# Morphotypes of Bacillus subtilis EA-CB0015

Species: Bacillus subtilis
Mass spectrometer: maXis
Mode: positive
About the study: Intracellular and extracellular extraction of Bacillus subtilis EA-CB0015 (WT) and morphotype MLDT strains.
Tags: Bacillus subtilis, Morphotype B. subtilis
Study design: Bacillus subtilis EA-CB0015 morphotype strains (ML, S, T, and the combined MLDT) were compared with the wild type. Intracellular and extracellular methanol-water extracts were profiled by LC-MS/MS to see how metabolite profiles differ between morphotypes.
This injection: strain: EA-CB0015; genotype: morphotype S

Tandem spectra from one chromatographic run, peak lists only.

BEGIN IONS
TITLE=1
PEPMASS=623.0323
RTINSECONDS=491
540.0058 100
623.0320 94
477.9882 40
558.0168 37
393.9684 26
475.9939 26
455.9856 22
415.9724 16
413.9752 16
331.9540 13
289.9420 12
351.9585 10
541.0068 10
457.9808 9
END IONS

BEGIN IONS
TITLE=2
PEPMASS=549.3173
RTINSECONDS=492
549.3174 100
401.2248 13
315.1544 7
402.2304 2
285.1425 2
401.1441 1
167.0679 1
277.1736 1
316.1516 1
337.1697 1
495.3092 1
254.1308 1
387.2184 1
547.4683 1
END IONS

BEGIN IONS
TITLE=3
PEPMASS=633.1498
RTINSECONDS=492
633.1498 100
357.0662 24
225.0580 17
301.0592 16
356.0703 16
299.0597 13
286.0094 13
300.0638 12
360.0240 12
223.0687 12
329.2466 11
227.0459 10
265.1399 10
287.0127 10
END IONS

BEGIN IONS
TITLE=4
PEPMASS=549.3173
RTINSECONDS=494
549.3158 100
401.2259 11
402.2318 6
315.1497 4
182.0885 4
441.8012 4
324.3183 4
177.1333 4
520.5041 4
323.1008 4
185.8938 4
231.1007 3
134.1051 3
363.0582 3
END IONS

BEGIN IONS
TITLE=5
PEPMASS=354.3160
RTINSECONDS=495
137.1089 100
217.1706 19
163.1241 15
219.1810 14
117.0775 14
138.1147 13
149.1072 12
287.2500 8
161.1087 7
101.0464 6
231.1982 5
335.1570 5
131.0906 5
113.0814 4
END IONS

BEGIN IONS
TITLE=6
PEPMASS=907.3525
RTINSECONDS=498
907.3513 100
886.3773 3
768.2862 2
887.3847 2
769.3055 2
119.0863 2
516.2067 1
739.4463 1
120.0892 1
515.2027 1
198.9699 1
767.2938 1
809.3174 1
571.1642 1
END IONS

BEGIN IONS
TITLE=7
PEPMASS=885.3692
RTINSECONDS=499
119.0889 100
195.0021 48
767.2911 47
885.3794 41
689.2440 26
807.3162 23
649.2150 22
377.0523 21
768.2924 16
690.2443 15
808.3314 14
495.1247 12
769.3213 11
455.1106 11
END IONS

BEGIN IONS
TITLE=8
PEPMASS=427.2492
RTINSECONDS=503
229.0002 100
232.9969 92
247.0116 90
197.0128 89
213.0066 79
214.9865 58
198.9898 56
265.0747 46
281.0710 42
217.0011 42
179.0024 35
427.2532 34
231.0156 30
247.0600 20
END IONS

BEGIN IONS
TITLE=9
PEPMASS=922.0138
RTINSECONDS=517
922.0201 100
753.4667 13
527.2976 11
789.9993 8
755.4770 6
523.4631 5
285.2415 5
208.2139 5
575.0686 4
209.0807 4
515.1561 4
226.8751 4
307.1461 4
545.2177 4
END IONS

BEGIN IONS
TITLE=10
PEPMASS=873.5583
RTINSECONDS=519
873.5554 100
631.3290 13
646.3510 7
509.4561 6
511.4665 5
166.0184 4
299.2583 4
645.3265 4
195.0001 4
175.1079 4
137.1358 4
184.9717 4
295.1078 4
323.1959 4
END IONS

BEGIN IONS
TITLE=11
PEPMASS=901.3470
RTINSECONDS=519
99.0304 100
393.1599 92
119.0888 88
901.3488 77
491.1788 33
783.2710 31
315.1127 29
391.1101 29
509.1926 28
394.1629 24
275.0831 23
431.1419 20
823.3005 16
665.1857 13
END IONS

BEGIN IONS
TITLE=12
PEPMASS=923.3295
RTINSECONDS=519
923.3297 100
531.1727 62
532.1719 22
533.1711 6
902.3502 4
903.3452 3
99.0287 3
119.0879 2
433.1526 2
415.1454 2
393.1658 2
666.1953 2
534.1791 1
551.5088 1
END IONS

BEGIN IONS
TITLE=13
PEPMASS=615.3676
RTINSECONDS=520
133.1028 100
147.0812 21
134.1050 15
149.0967 14
105.0748 5
153.0899 4
155.1049 3
111.0887 3
148.0863 3
137.1013 3
171.1010 3
179.0997 3
104.0592 2
END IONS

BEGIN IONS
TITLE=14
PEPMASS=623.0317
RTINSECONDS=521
540.0051 100
623.0315 90
477.9889 39
558.0169 37
393.9690 31
455.9860 26
475.9916 24
413.9749 20
415.9727 15
331.9517 14
541.0082 13
351.9597 10
353.9550 8
289.9418 7
END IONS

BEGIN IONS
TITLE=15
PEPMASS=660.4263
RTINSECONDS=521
133.1030 100
147.0825 30
149.0985 17
134.1073 12
319.1810 12
171.1027 8
148.0844 6
155.1071 5
255.1698 5
199.1143 5
153.0940 5
523.4785 5
105.0757 5
615.3575 5
END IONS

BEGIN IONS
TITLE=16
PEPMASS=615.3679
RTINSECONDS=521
133.1037 100
147.0782 24
153.0938 10
149.0967 10
134.1038 7
105.0704 6
181.1028 5
249.1097 5
145.0665 5
175.1142 5
227.0363 5
153.0769 5
141.0892 5
235.1293 5
END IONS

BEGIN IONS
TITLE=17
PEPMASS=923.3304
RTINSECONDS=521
416.1785 100
472.2540 81
531.1744 69
415.1689 62
529.3011 62
923.3239 61
528.2938 60
417.1774 57
527.2935 46
473.2362 30
582.2415 29
471.2376 24
639.3087 23
583.2491 22
END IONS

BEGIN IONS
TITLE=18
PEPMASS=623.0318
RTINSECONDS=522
540.0049 100
623.0331 92
477.9884 40
558.0157 37
475.9925 28
455.9883 21
413.9759 19
393.9695 19
415.9686 16
331.9551 15
541.0105 11
351.9610 9
289.9408 7
353.9545 7
END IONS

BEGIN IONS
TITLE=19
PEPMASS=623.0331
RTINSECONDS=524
540.0048 100
623.0316 92
477.9878 38
558.0177 37
393.9704 23
475.9908 23
455.9861 20
413.9763 18
415.9697 17
541.0049 14
331.9527 12
351.9610 10
269.9357 8
289.9411 6
END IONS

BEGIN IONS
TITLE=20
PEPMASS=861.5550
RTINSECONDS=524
415.1749 100
527.2988 49
471.2336 42
259.1728 28
416.1864 21
563.2284 15
163.1174 14
528.3076 14
858.2189 13
472.2322 12
417.1857 12
619.2972 12
219.1774 12
581.2538 10
END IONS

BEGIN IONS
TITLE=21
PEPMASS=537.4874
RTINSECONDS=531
309.1031 100
253.0412 85
365.1656 81
366.1682 19
310.1032 18
254.0438 17
282.2757 13
147.1183 11
499.2727 10
421.2310 9
271.0522 9
299.2539 6
327.1141 6
383.1812 4
END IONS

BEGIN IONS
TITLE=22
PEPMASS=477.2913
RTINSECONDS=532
253.0424 100
309.1028 54
365.1624 12
254.0432 10
147.1208 9
271.0553 8
310.1062 6
366.1665 4
255.0475 3
189.1659 3
177.0188 2
195.0319 2
105.0763 2
191.1794 2
END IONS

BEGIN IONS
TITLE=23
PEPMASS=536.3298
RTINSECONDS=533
309.1037 100
253.0436 90
365.1642 84
282.2768 36
366.1727 23
271.0543 17
254.0421 14
421.2327 11
310.1092 11
147.1187 10
383.1792 8
327.1184 7
299.3008 7
311.0979 6
END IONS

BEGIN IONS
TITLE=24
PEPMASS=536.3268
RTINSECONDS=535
309.1026 100
365.1667 91
253.0408 74
282.2783 43
310.1063 26
366.1687 20
327.1151 19
254.0434 18
421.2278 16
271.0515 9
283.2832 9
95.0894 8
281.2763 7
491.3808 7
END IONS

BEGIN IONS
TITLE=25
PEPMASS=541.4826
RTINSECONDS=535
285.2406 100
313.2717 82
299.2551 44
286.2480 15
314.2761 14
95.0910 14
137.1360 12
523.4684 12
300.2587 10
109.1040 10
524.4758 9
239.2400 8
103.0809 8
225.2226 6
END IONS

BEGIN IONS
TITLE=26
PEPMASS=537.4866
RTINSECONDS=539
282.2776 100
309.1047 71
365.1619 63
253.0414 50
499.2693 23
281.2937 22
310.1059 22
537.4876 21
282.2407 16
366.1745 15
109.1048 14
254.0472 14
283.2780 13
239.2345 12
END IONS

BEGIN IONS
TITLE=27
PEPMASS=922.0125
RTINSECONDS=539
523.4688 100
299.2570 67
313.2733 66
285.2350 51
753.4664 42
754.4507 42
359.0284 40
355.0663 31
782.4901 31
314.2684 29
317.2471 29
170.0556 28
255.2621 28
179.1110 28
END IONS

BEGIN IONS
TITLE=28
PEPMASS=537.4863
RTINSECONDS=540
282.2792 100
309.1019 66
253.0419 47
283.2840 31
365.1647 28
281.2974 21
383.1795 14
299.3034 11
147.1167 11
537.4902 11
109.1042 11
381.7882 10
110.1124 10
343.8159 10
END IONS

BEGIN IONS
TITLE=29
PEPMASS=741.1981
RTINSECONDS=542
299.0605 100
359.0278 63
167.0560 62
239.0935 44
225.0409 24
301.0599 22
300.0598 21
415.0345 20
149.0465 16
344.9758 16
195.0013 15
355.0693 14
360.0266 12
198.9753 11
END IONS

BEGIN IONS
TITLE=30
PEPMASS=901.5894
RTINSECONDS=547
901.5882 100
645.3411 13
646.3431 5
659.3603 4
314.2752 4
195.0036 3
538.4904 2
537.4866 2
300.2612 2
660.3622 2
313.2682 1
539.4954 1
299.2547 1
523.4775 1
END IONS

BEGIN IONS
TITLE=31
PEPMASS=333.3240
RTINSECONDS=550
333.3225 100
137.1092 28
136.0998 3
318.2931 3
163.1278 3
331.2099 2
150.1190 2
149.1085 2
138.1150 2
164.1022 1
169.9437 1
319.2640 1
165.1318 1
121.0908 1
END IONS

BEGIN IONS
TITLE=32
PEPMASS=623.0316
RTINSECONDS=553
540.0045 100
623.0311 78
477.9877 30
558.0157 28
393.9672 26
475.9922 21
455.9859 21
413.9753 16
415.9714 15
331.9527 11
541.0112 9
351.9591 8
353.9521 8
289.9415 7
END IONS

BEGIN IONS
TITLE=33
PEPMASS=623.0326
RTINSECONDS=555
540.0067 100
623.0336 83
477.9888 44
558.0143 28
475.9931 25
393.9693 24
455.9858 23
331.9510 18
413.9742 16
415.9691 14
351.9580 12
541.0099 12
289.9420 8
391.9729 7
END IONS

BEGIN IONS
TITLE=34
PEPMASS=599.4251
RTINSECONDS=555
599.4243 100
124.0883 12
109.1097 7
168.0584 6
209.0788 6
347.1412 6
237.1192 6
207.1003 5
182.9593 5
356.7026 5
581.4025 5
582.4277 5
101.0597 5
345.1658 5
END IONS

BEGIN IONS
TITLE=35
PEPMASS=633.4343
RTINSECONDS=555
475.3709 100
476.3811 27
417.2955 14
631.4621 14
418.2980 13
475.3326 11
477.3821 9
256.2323 8
415.1664 7
141.0611 7
519.2577 7
478.3810 6
109.0799 6
210.0404 6
END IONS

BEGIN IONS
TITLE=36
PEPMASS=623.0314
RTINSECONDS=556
540.0052 100
623.0325 83
477.9876 45
558.0165 34
475.9912 28
393.9706 26
455.9859 21
413.9754 18
331.9507 17
541.0085 14
415.9718 14
351.9570 14
289.9431 10
457.9827 8
END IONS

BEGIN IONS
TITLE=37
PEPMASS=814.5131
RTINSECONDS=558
295.1713 100
133.1022 96
153.0916 53
303.1820 52
263.1130 32
437.2519 32
296.1731 30
147.0817 27
213.0953 25
134.1070 21
251.1124 19
137.0993 16
304.1826 15
154.0993 14
END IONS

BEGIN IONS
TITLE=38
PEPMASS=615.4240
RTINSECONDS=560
615.4211 100
393.2938 39
245.1136 38
177.0495 22
263.1260 13
394.2987 12
246.1124 7
178.0597 7
409.2842 6
393.2392 4
125.0944 4
395.2902 4
217.1125 4
467.2128 3
END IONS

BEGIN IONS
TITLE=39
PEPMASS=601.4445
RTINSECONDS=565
601.4409 100
599.4268 58
555.4291 11
125.0872 8
337.1527 4
139.0739 4
176.0635 4
208.0611 4
324.1663 4
111.1196 4
255.1493 4
273.1074 4
123.0836 4
179.1801 4
END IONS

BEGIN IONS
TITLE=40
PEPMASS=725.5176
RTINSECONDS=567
725.5144 100
551.5046 33
469.2736 24
537.4905 24
483.2946 17
552.5021 15
559.3965 12
313.2729 12
538.4888 11
497.3001 10
239.2392 9
470.2770 9
237.1063 9
355.2880 8
END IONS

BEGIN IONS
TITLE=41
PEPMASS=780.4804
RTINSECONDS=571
780.4770 100
400.2027 8
344.1374 6
456.2648 5
725.5141 4
434.1897 3
147.1185 2
490.2444 2
532.2963 2
462.1824 2
401.2098 2
476.2324 2
512.3259 2
463.1850 2
END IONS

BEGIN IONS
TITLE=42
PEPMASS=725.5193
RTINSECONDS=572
725.5172 100
469.2719 45
551.4968 21
537.4841 18
497.3058 18
552.5114 16
685.4245 13
470.2756 13
285.2465 9
313.2774 9
211.2064 8
145.0493 8
123.1170 8
498.3172 8
END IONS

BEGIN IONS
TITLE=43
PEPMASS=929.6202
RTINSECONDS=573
929.6198 100
195.0052 17
645.3522 11
299.2535 9
659.3603 8
673.3728 7
223.1281 4
263.9037 4
687.3893 4
301.2607 4
209.0818 4
327.2906 4
483.0640 4
97.0703 3
END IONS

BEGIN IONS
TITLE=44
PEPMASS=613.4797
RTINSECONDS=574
613.4777 100
361.1981 2
569.4816 2
541.4656 2
472.3361 1
471.3493 1
197.0832 1
393.2992 1
245.1128 1
195.1016 1
367.1715 1
427.3463 1
299.3060 1
611.4618 1
END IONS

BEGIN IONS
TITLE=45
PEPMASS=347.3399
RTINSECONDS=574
347.3409 100
137.1097 27
138.1118 6
266.1017 3
332.3250 3
163.1254 3
123.1163 3
185.0788 3
303.1948 3
189.0908 3
165.0918 3
345.3337 2
123.0926 2
END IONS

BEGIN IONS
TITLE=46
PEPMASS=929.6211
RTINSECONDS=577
929.6214 100
645.3469 13
341.3017 5
646.3553 5
195.0074 4
299.2634 3
687.3986 3
688.3928 2
566.5120 2
355.0670 2
613.4713 2
151.1470 2
759.5029 2
309.0295 2
END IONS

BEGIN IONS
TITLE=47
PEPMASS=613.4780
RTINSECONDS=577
613.4777 100
471.3416 8
472.3440 7
393.2949 7
231.0169 6
569.4914 5
470.2997 4
237.1042 4
256.1182 4
331.2264 4
310.3033 4
543.4796 4
126.0285 4
175.1501 4
END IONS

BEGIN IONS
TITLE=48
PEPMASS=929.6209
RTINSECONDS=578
929.6154 100
645.3434 14
646.3597 10
687.4034 9
299.2553 9
445.1157 7
195.0031 6
688.4246 6
341.2942 5
153.0525 5
355.0679 5
293.1315 5
316.1600 5
552.4948 5
END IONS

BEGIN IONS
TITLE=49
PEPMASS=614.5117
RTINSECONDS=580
614.5124 100
219.1779 16
259.1699 7
309.1290 7
472.3568 6
584.2290 5
559.4156 5
388.1576 4
220.1824 4
111.0473 4
113.0640 3
159.0367 3
227.1341 3
362.2409 3
END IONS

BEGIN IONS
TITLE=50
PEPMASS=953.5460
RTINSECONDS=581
563.2283 100
619.2894 61
675.3531 51
564.2272 36
731.4210 34
149.0610 33
163.1133 32
415.1707 28
676.3599 22
620.2973 19
732.4163 16
565.2299 10
677.3585 8
107.0508 8
END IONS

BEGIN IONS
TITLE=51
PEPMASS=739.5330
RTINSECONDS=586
739.5302 100
483.2907 22
484.2964 13
198.9744 12
523.4667 12
585.4439 11
299.2588 9
239.2381 7
178.0847 6
218.9903 5
569.3792 5
586.4413 5
497.3255 5
211.2069 5
END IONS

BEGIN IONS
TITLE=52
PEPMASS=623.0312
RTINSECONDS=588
540.0049 100
623.0326 100
275.1642 58
229.1573 49
477.9875 46
247.1690 38
149.0971 36
558.0141 36
517.4594 34
191.1079 28
393.9680 27
475.9863 25
331.9522 20
257.1506 19
END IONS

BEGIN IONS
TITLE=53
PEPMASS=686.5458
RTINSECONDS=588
124.0893 100
125.0872 16
265.1080 11
109.1028 9
347.1364 8
309.1581 8
124.0412 7
199.0247 7
209.0814 7
381.1861 6
297.2281 6
351.1527 6
683.6210 6
149.0982 6
END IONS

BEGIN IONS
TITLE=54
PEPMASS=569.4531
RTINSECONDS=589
567.4365 100
513.3828 15
311.3262 9
201.0820 7
223.0955 7
282.2816 6
281.1316 5
299.3046 5
311.2991 5
123.0477 4
283.2649 4
151.1510 4
237.1117 4
124.1256 4
END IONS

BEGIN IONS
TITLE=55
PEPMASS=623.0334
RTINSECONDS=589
540.0051 100
623.0303 93
477.9880 45
475.9919 35
558.0157 34
393.9714 28
275.1611 25
455.9842 25
247.1671 21
541.0106 18
415.9739 16
149.0981 16
229.1583 16
517.4631 14
END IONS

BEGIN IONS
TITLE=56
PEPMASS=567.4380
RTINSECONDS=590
567.4373 100
282.2788 25
310.3117 17
309.3278 8
299.3092 7
281.2916 7
311.3116 7
327.3356 6
159.1188 3
95.0907 3
248.1678 3
300.3051 3
283.2806 3
315.1501 3
END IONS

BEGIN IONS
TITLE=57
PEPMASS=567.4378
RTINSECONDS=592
567.4360 100
282.2783 25
310.3082 17
467.3515 9
195.1013 8
283.2787 8
311.3120 6
315.1522 6
327.3390 4
468.3505 4
121.1024 3
220.0973 3
281.2938 3
149.0953 3
END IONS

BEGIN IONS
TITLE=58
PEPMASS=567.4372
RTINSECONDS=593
567.4381 100
467.3453 30
282.2767 23
310.3067 10
468.3428 10
299.2982 7
281.2910 6
247.1709 6
283.2796 5
309.3174 5
297.1290 5
311.3118 5
149.0988 4
469.3618 4
END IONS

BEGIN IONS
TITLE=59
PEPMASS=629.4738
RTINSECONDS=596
629.4734 100
377.1926 3
393.2919 2
249.1407 2
261.1467 1
175.0744 1
193.1584 1
378.1966 1
233.1527 1
260.1347 1
585.4919 1
573.4125 1
359.0236 1
123.0434 1
END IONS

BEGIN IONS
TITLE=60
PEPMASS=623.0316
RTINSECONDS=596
540.0036 100
623.0339 92
477.9889 41
558.0206 34
455.9848 29
393.9717 28
413.9745 23
331.9537 20
475.9900 20
319.1877 19
415.9659 17
289.9439 16
373.9611 15
541.0041 15
END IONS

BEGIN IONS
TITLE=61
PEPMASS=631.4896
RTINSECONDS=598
631.4911 100
629.4733 64
249.1459 48
503.3721 17
504.3766 9
250.1507 7
417.2963 5
629.3967 5
459.3913 3
207.1047 3
279.2000 3
401.1122 3
359.0266 3
377.1843 3
END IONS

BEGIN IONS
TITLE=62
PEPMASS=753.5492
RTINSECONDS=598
583.4323 100
584.4373 41
585.4406 35
753.5500 24
198.9743 17
313.2714 7
331.1425 7
209.0753 7
537.4811 7
497.3168 6
565.5240 6
190.9024 6
586.4763 5
184.8889 5
END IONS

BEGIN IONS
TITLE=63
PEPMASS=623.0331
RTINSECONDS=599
540.0020 100
623.0309 66
477.9854 52
558.0170 34
475.9914 30
393.9647 23
413.9728 23
455.9852 21
415.9713 16
541.0088 14
331.9545 12
349.9574 9
204.9732 8
289.9391 7
END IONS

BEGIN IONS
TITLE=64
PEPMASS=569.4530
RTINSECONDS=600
569.4539 100
567.4354 20
486.3634 4
467.3369 4
283.2805 3
267.1206 3
210.1160 3
310.3144 2
455.3340 2
274.1690 2
468.3450 2
280.1159 2
157.0302 2
282.2764 2
END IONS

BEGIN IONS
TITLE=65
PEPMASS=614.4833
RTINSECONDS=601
614.4818 100
237.1124 8
559.3845 7
173.0266 6
361.2011 6
238.0827 6
127.0674 5
227.0266 5
385.1974 5
219.1275 5
303.8181 5
177.0202 5
611.5699 5
362.2029 4
END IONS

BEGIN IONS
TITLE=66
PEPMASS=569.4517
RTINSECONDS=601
569.4521 100
486.3637 62
567.4398 56
471.3401 51
472.3466 24
487.3687 19
175.0757 11
467.3454 9
283.2794 8
193.0816 7
282.2775 7
310.3079 6
310.1350 5
445.3614 5
END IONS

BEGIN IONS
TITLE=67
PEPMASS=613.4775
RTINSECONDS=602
613.4775 100
209.1163 13
282.2596 10
253.0999 9
611.4751 9
238.1145 9
357.1556 8
175.1534 8
397.1862 8
132.1049 7
239.1232 7
249.0692 7
310.3139 7
234.0753 7
END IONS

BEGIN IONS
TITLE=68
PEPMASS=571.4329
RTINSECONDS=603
471.3409 100
486.3661 93
487.3690 62
571.4301 42
472.3505 33
569.4536 25
568.4298 9
488.3688 9
473.3390 6
488.3252 6
121.1063 6
247.1360 5
311.2899 5
256.2630 5
END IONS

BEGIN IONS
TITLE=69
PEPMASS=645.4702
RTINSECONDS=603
645.4724 100
643.4478 14
585.4484 12
523.4520 11
253.1045 9
124.0863 9
251.1297 9
617.4382 8
441.2523 8
179.1083 7
192.0793 7
589.4209 7
211.2068 7
404.1909 7
END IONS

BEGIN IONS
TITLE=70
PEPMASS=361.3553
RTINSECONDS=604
361.3564 100
123.0944 21
137.1074 11
138.0985 5
346.3333 5
126.0688 4
238.1529 4
240.9715 4
289.1651 4
164.0509 3
149.1138 3
219.1146 3
261.1446 3
235.0940 3
END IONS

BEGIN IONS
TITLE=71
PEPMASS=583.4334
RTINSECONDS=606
187.0732 100
483.3340 71
498.3682 40
209.1137 33
282.2756 31
284.2921 23
484.3353 19
499.3671 15
529.3846 14
188.0815 14
210.1229 12
484.3701 11
225.0841 11
167.1078 10
END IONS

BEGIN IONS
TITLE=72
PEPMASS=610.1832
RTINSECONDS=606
355.0692 100
285.0084 94
239.0931 78
167.0551 64
299.0625 54
237.1091 37
303.0168 34
418.9913 32
301.0604 26
356.0657 25
221.0835 25
209.1139 23
225.0433 22
549.4470 20
END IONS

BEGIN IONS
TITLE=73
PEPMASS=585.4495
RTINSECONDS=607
585.4500 100
284.2928 44
583.4390 14
558.0173 12
282.2958 12
285.2965 12
527.3828 8
253.0923 7
140.0415 7
236.1875 6
124.0892 6
483.3621 6
211.0847 6
203.1905 6
END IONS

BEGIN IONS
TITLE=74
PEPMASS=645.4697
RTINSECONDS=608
543.4001 100
645.4682 68
544.4003 34
643.4575 16
223.0965 13
514.3615 13
499.3377 10
515.3632 10
545.4078 7
251.1267 4
642.5344 4
500.3484 3
291.1183 3
643.4017 3
END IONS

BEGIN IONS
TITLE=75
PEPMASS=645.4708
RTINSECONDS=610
543.3971 100
645.4637 45
544.4014 35
514.3577 15
251.1239 14
515.3555 9
223.0951 8
499.3404 8
545.4019 7
643.4462 5
487.3375 4
195.1008 4
224.0989 4
521.4193 4
END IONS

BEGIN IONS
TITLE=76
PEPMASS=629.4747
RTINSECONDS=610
629.4691 100
627.4614 31
563.4631 15
393.2906 7
573.4000 6
355.0667 5
265.1093 5
285.0095 4
285.2459 4
209.0723 4
121.0687 4
233.1073 4
384.1892 4
237.1143 4
END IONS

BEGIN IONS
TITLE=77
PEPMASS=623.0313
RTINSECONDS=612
623.0317 100
540.0051 90
477.9893 49
558.0148 42
393.9683 28
455.9898 25
413.9785 21
475.9970 19
415.9701 18
331.9522 17
351.9615 13
541.0074 12
269.9339 11
206.9679 11
END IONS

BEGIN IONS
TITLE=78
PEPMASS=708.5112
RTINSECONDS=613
551.3277 100
495.2639 88
607.3892 86
663.4517 53
552.3289 35
608.3929 29
496.2701 28
664.4568 21
439.2009 14
553.3334 9
609.3956 8
665.4574 7
440.2037 5
497.2680 5
END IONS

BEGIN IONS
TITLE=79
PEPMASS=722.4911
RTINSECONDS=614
685.4341 100
495.2635 63
551.3256 59
607.3889 43
663.4512 23
552.3301 21
496.2665 19
608.3924 18
439.2015 11
664.4554 10
686.4418 5
609.3978 4
553.3318 4
497.2731 3
END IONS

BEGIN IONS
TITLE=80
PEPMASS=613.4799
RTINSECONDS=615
613.4799 100
557.4213 16
361.1952 11
391.3166 7
558.4208 6
543.4379 4
559.4370 3
283.2535 3
336.9990 3
362.2059 3
574.4150 3
259.1246 3
284.9962 3
557.3218 2
END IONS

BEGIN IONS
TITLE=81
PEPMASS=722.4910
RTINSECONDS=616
685.4346 100
495.2634 74
551.3265 73
607.3894 58
663.4521 29
552.3303 27
496.2678 23
608.3923 22
439.2010 16
664.4543 13
553.3322 6
686.4423 5
609.4016 5
497.2719 4
END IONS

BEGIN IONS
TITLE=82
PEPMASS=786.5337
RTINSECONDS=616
124.0895 100
125.0862 23
551.3260 22
495.2637 16
607.3883 14
123.0948 10
552.3235 8
608.3918 7
663.4531 6
496.2649 5
439.1997 3
122.0996 3
664.4549 3
END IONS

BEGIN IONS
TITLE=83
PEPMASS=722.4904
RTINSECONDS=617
685.4348 100
495.2635 54
551.3262 50
607.3893 36
552.3291 18
663.4529 17
496.2671 17
439.2008 14
608.3933 13
664.4560 7
686.4386 6
553.3352 4
609.3930 3
497.2723 2
END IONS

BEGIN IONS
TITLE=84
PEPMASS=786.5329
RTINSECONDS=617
124.0895 100
125.0857 22
495.2629 12
607.3898 9
551.3274 9
123.0949 6
552.3318 5
663.4515 5
608.3994 4
496.2653 4
439.2001 3
126.0889 3
664.4516 3
553.3271 2
END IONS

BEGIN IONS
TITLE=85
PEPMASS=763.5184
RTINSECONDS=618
101.0758 100
195.0033 17
98.0761 16
102.0796 9
100.1195 6
102.1320 6
664.4590 6
608.3828 4
666.3163 4
219.1044 4
235.0543 4
145.0115 4
391.2386 3
551.3120 3
END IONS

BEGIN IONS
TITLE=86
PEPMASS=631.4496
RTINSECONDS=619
563.4634 100
564.4684 72
565.4801 18
622.0396 12
563.3810 10
629.5306 9
629.4795 9
391.2619 8
235.1396 8
101.0637 7
266.8874 7
623.0526 7
233.1190 6
285.2245 6
END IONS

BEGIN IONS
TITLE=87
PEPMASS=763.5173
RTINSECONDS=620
101.0743 100
195.0027 50
98.0748 19
100.1157 13
563.4556 9
607.3937 7
551.3239 6
102.1305 5
337.2249 5
525.3347 5
178.9932 5
102.0808 4
350.8483 4
369.1988 4
END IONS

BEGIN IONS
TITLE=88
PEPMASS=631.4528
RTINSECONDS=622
563.4630 100
629.4773 32
564.4694 28
565.4706 11
459.3830 10
359.0075 7
303.0245 7
313.2741 7
622.0397 6
285.2442 6
259.1234 6
259.1055 6
278.9946 6
335.2545 6
END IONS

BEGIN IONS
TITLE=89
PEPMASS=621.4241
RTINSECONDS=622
540.0070 100
477.9906 87
558.0196 51
475.9932 34
393.9697 28
455.9838 27
331.9506 24
413.9808 22
541.0122 21
415.9676 21
563.4678 21
572.4407 19
123.0452 18
373.9643 18
END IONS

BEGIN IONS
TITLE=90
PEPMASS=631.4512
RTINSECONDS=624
563.4630 100
564.4697 39
629.4841 7
571.4717 6
565.4724 5
563.3874 5
184.9468 5
622.0381 4
278.2146 4
564.3916 4
293.1732 4
332.9334 4
285.1732 4
258.9680 4
END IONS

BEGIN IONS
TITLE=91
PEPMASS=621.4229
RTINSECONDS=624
618.5087 100
540.0073 95
558.0193 51
477.9889 49
617.5013 44
413.9741 26
393.9640 22
351.9610 19
331.9561 17
455.9783 17
563.4687 15
541.0093 12
495.9927 10
291.9309 9
END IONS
